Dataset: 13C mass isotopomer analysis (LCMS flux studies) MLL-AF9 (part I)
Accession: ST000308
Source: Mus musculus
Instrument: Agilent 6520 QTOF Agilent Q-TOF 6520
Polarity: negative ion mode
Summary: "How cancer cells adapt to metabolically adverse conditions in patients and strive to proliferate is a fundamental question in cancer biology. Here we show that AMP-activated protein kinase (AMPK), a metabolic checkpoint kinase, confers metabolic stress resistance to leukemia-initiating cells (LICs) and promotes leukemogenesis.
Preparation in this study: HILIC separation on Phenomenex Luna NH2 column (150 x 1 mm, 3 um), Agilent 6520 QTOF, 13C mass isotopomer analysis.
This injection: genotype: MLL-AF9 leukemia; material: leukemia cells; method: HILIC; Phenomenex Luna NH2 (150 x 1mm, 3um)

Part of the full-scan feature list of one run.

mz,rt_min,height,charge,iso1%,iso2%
330.910,16.60,4.7e3,-,-,-
338.888,16.60,1.8e3,-,-,-
170.899,16.62,1.7e3,-,-,-
275.088,16.64,6.1e3,-,-,-
360.138,16.64,3.9e3,-,-,-
346.119,16.64,2.7e3,-,-,-
243.062,16.64,2.6e3,-,-,-
113.036,16.64,2.5e3,-,-,-
132.029,16.65,3.1e3,-,-,-
185.056,16.65,1.7e3,-,-,-
631.256,16.67,2.0e3,2,65,-
115.002,16.67,1.3e3,-,-,-
379.052,16.67,1.3e3,-,-,-
325.033,16.69,1.7e3,-,-,-
128.035,16.69,1.6e3,-,-,-
434.124,16.69,1.3e3,-,-,-
460.024,16.70,1.5e3,-,-,-
482.008,16.72,1.8e3,-,-,-
674.773,16.72,1.7e3,2,103,-
422.014,16.72,1.4e3,-,-,-
198.952,16.72,1.2e3,-,-,-
440.027,16.74,5.1e3,1,28,22
435.981,16.74,3.4e3,1,22,46
304.082,16.74,2.7e3,-,-,-
420.008,16.74,2.6e3,1,20,-
384.031,16.74,2.1e3,-,-,-
400.004,16.74,2.0e3,-,-,-
725.107,16.74,1.8e3,1,32,-
497.982,16.74,1.7e3,-,-,-
232.924,16.79,6.2e3,-,-,-
249.034,16.79,2.9e3,-,-,-
246.058,16.79,1.8e3,-,-,-
168.039,16.79,1.8e3,-,-,-
143.106,16.79,1.6e3,-,-,-
271.154,16.80,2.1e3,-,-,-
259.126,16.80,1.4e3,-,-,-
233.924,16.82,1.3e3,-,-,-
345.091,16.84,2.3e3,-,-,-
210.931,16.84,2.2e3,-,-,-
274.053,16.84,2.1e3,-,-,-
781.322,16.85,3.0e3,2,95,-
262.055,16.85,2.8e3,-,-,-
319.080,16.85,1.5e3,-,-,-
285.097,16.85,1.3e3,-,-,-
489.276,16.85,1.3e3,-,-,-
635.250,16.87,1.3e3,-,-,-
195.808,16.89,1.3e3,-,-,-
372.969,16.92,3.2e3,1,32,-
445.014,16.92,3.0e3,1,17,14
412.080,16.92,1.4e3,-,-,-
298.000,16.92,1.4e3,-,-,-
113.014,16.94,2.7e3,-,-,-
195.031,16.94,1.6e3,-,-,-
134.863,16.94,1.3e3,-,-,-
147.028,16.95,6.1e3,-,-,-
85.029,16.95,3.8e3,-,-,-
420.968,16.95,2.9e3,-,-,-
404.996,16.95,2.1e3,-,-,-
407.002,16.95,2.0e3,-,-,-
369.020,16.95,2.0e3,-,-,-
482.968,16.95,1.5e3,-,-,-
112.011,16.97,4.8e3,-,-,-
425.015,16.97,4.3e3,1,21,-
87.008,16.97,3.3e3,-,-,-
154.996,16.97,2.4e3,-,-,-
406.999,16.97,1.6e3,-,-,-
422.968,16.97,1.4e3,-,-,-
695.081,16.97,1.4e3,-,-,-
384.994,16.99,5.0e3,1,16,14
425.088,16.99,2.7e3,1,32,17
410.083,17.00,1.8e3,-,-,-
136.887,17.00,1.7e3,-,-,-
135.031,17.00,1.3e3,-,-,-
82.066,17.04,5.2e3,-,-,-
206.033,17.04,1.4e3,-,-,-
160.041,17.05,2.1e3,-,-,-
404.130,17.05,2.0e3,-,-,-
234.916,17.05,1.8e3,-,-,-
659.761,17.05,1.6e3,-,-,-
230.014,17.05,1.3e3,-,-,-
517.271,17.05,1.3e3,-,-,-
249.027,17.07,4.5e3,-,-,-
170.044,17.07,3.2e3,-,-,-
160.043,17.07,2.1e3,-,-,-
636.245,17.09,1.6e3,-,-,-
324.021,17.10,2.3e3,-,-,-
283.262,17.10,1.7e3,-,-,-
148.862,17.10,1.6e3,-,-,-
431.176,17.10,1.3e3,-,-,-
249.032,17.12,4.2e3,-,-,-
422.090,17.12,3.8e3,1,45,26
131.034,17.12,1.8e3,-,-,-
331.100,17.12,1.6e3,-,-,-
195.034,17.12,1.4e3,-,-,-
276.047,17.14,1.5e3,-,-,-
157.012,17.15,6.2e3,-,-,-
317.096,17.15,1.5e3,-,-,-
621.036,17.17,4.1e3,1,26,15
189.037,17.17,2.6e3,-,-,-
488.267,17.20,1.5e3,-,-,-
